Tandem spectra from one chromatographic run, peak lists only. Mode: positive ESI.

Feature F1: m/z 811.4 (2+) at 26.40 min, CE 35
strong (>30%): 736.8 680.5
medium (5-30%): 737.4 788.5 1165.5 666.2 679.7 723.1 794.1 1164.5 1066.4 1222.5 793.3 1166.5
weak (<5%): 1065.5 995.4 667.0 727.7 728.5 994.6 1221.5 308.3

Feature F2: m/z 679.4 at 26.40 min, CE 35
strong (>30%): 647.3 661.0 464.3
medium (5-30%): 522.1 457.1 597.7 615.0 539.0 439.5 629.2 485.1 508.2 611.1 643.3 521.4 423.0 617.2 503.2 633.2 636.9 430.6 651.5

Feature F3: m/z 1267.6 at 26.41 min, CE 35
strong (>30%): 1234.3 1218.2
medium (5-30%): 1105.1 1168.1 1235.1

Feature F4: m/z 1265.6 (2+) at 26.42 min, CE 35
strong (>30%): 1455.2 1334.6 1554.7 1817.7
medium (5-30%): 1876.7 1511.6 883.8 1618.8 1213.4 947.3 994.9 1796.8 827.3
weak (<5%): 566.7

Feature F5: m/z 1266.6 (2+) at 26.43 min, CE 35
strong (>30%): 1609.8 1391.2 1679.8 1446.7 1448.6 1429.4 1625.9 1450.6 1388.3 1871.0 1451.4 1576.9 1408.8 1616.5 1442.3 1685.3
medium (5-30%): 1819.6 1680.6 1529.4 1687.6 1581.2 1641.4

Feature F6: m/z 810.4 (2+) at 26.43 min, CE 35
strong (>30%): 736.8 680.2 737.5
medium (5-30%): 1165.6 666.4 788.4 681.0 722.8 793.7 1222.5 1164.6 1166.6 728.1 723.5 1066.6 1065.6
weak (<5%): 789.2 794.5 995.5 1221.6 994.5 802.0

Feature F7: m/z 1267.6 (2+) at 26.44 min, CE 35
strong (>30%): 1423.9 1234.7 1689.7 1447.7 1245.3 1340.3 1419.2 1197.2 1617.3
medium (5-30%): 1342.4 1670.4

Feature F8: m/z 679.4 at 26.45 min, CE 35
strong (>30%): 647.2 661.2
medium (5-30%): 522.3 484.1 665.6 503.1 644.9 457.3 490.2 507.9 639.4 249.4 482.3 403.2 494.3 524.2 464.2 315.3 432.9 568.4 530.6 545.2

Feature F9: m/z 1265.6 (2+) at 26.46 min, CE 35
strong (>30%): 1536.9 1655.8 1474.5 1708.3 1843.1 1531.2 1724.2 1439.3 1882.4 1328.1 1830.0
medium (5-30%): 1142.7 1032.5 691.5 1229.7 1009.9 1193.8 1621.8 1024.2

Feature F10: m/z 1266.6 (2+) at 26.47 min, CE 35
strong (>30%): 1670.7 1494.1 1450.4 1626.5 1346.3 1711.8 1552.8 1661.3 1646.7 1755.1 1457.9 1451.5 1400.7 1690.4 1991.2 1448.0 1968.9 1565.9 1895.0 1909.6 1407.3 1441.3

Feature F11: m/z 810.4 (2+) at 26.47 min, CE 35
strong (>30%): 736.7 680.5
medium (5-30%): 737.4 1165.5 788.3 666.2 679.8 722.9 1164.5 794.0 789.0 1222.5 793.2 1066.4 1065.5
weak (<5%): 1221.6 727.7 1166.5 667.1 995.5 994.4 802.1

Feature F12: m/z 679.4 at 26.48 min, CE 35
strong (>30%): 647.1
medium (5-30%): 661.1 522.2 629.2 464.2 490.6 325.1 484.6 503.2 640.3 508.2 457.2 517.1 315.3 492.3
weak (<5%): 611.2 651.4 482.1 514.2 621.4 585.3 203.2

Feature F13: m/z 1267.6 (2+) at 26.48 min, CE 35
strong (>30%): 1188.0 1649.5 1318.3 1235.3 976.9 1590.7
medium (5-30%): 660.5 841.0 1034.8 1894.2 776.4 1463.3 1423.9 1063.2 1839.9 1401.4

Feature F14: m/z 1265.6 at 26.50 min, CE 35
strong (>30%): 1109.6 1144.8
medium (5-30%): 1110.3 417.2 1077.6

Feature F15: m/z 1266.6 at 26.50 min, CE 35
strong (>30%): 1250.0 1164.0 649.3 472.3
medium (5-30%): 657.2 1133.9 1121.1 1116.3 1109.5 1027.4 818.4 624.2 903.3 803.9 785.2

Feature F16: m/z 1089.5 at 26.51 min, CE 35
strong (>30%): 753.5 734.4 735.4 1013.4 927.4 554.6 572.4
medium (5-30%): 591.5 832.5 926.4 616.3 746.6 752.2 833.4 405.3 350.0 413.3 908.9 555.4 575.2 507.3 850.5

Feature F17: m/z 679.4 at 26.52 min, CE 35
strong (>30%): 647.2
medium (5-30%): 661.2 629.3 522.1 494.1 482.1 508.2 609.5 588.5 636.8 603.2 642.9 589.1 490.4 459.1 615.2
weak (<5%): 464.4 524.3 635.1 492.2 447.7 325.4

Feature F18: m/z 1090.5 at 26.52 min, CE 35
strong (>30%): 928.2 735.8 1051.7
medium (5-30%): 654.0 1060.8 1072.1 753.2 614.0 752.1 602.5 716.1 1014.3 646.5 738.2 424.5 852.2 703.9 805.3 433.6 451.5 636.7 734.2

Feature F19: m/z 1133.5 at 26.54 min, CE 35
strong (>30%): 1119.2 938.8

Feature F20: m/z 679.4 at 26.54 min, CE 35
strong (>30%): 647.2
medium (5-30%): 661.1 457.2 522.1 503.2 626.4 629.4 514.8 643.2 490.2 423.4 633.3 628.8 657.7
weak (<5%): 464.1 603.3 395.3 635.6 305.3 597.5 439.1 670.0

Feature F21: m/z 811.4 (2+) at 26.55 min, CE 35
strong (>30%): 736.8 680.4
medium (5-30%): 737.5 788.5 723.0 1165.5 666.5 793.5 1066.3 1166.6 1222.5 1221.6
weak (<5%): 728.1 802.0 1065.5 1164.5 1223.3 794.5 665.8 308.2 681.5 995.4

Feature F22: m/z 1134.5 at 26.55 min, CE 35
strong (>30%): 1095.1 947.1
medium (5-30%): 1096.0 843.4 972.2 485.9
weak (<5%): 1100.9 818.0

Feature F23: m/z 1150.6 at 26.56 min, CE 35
strong (>30%): 1109.6 988.2
medium (5-30%): 773.5 1028.6

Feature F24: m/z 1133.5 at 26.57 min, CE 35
strong (>30%): 485.3 647.7 630.9 1044.7
medium (5-30%): 1069.8

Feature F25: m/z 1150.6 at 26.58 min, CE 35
strong (>30%): 1123.2 1070.2 966.2 761.2 861.1
medium (5-30%): 945.7 1132.6

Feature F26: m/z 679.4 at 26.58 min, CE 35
strong (>30%): 647.2 661.1
medium (5-30%): 629.2 656.3 522.2 635.2 570.2 464.4 484.7 490.1 503.3 590.7 439.4 457.2 420.7 611.1 217.3 532.3 371.3 577.0 524.5 662.2

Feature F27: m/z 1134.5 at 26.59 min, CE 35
strong (>30%): 931.4 1114.7 1044.5

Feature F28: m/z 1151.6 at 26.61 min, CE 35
strong (>30%): 1116.8 1019.6
medium (5-30%): 977.6 1134.5 365.3 860.6
weak (<5%): 1133.1 832.5

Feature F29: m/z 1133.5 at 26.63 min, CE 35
strong (>30%): 1048.0 510.8 1119.5 833.1
medium (5-30%): 968.6 552.2 1105.6 409.2
weak (<5%): 819.4

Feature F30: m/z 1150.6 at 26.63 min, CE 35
strong (>30%): 1134.0 1091.5 1122.9 1125.8 684.3 974.6
medium (5-30%): 1128.9 840.6 903.6 1104.3 384.3 1139.9 1103.6
weak (<5%): 1029.5 1078.5 1031.0

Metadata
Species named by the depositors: Spinacia oleracea
MS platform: LTQ-FT (Thermo Fisher Scientific)
Sample: cultivar: Kanaji; organism: Spinacia oleracea; tissue: leaf
Title: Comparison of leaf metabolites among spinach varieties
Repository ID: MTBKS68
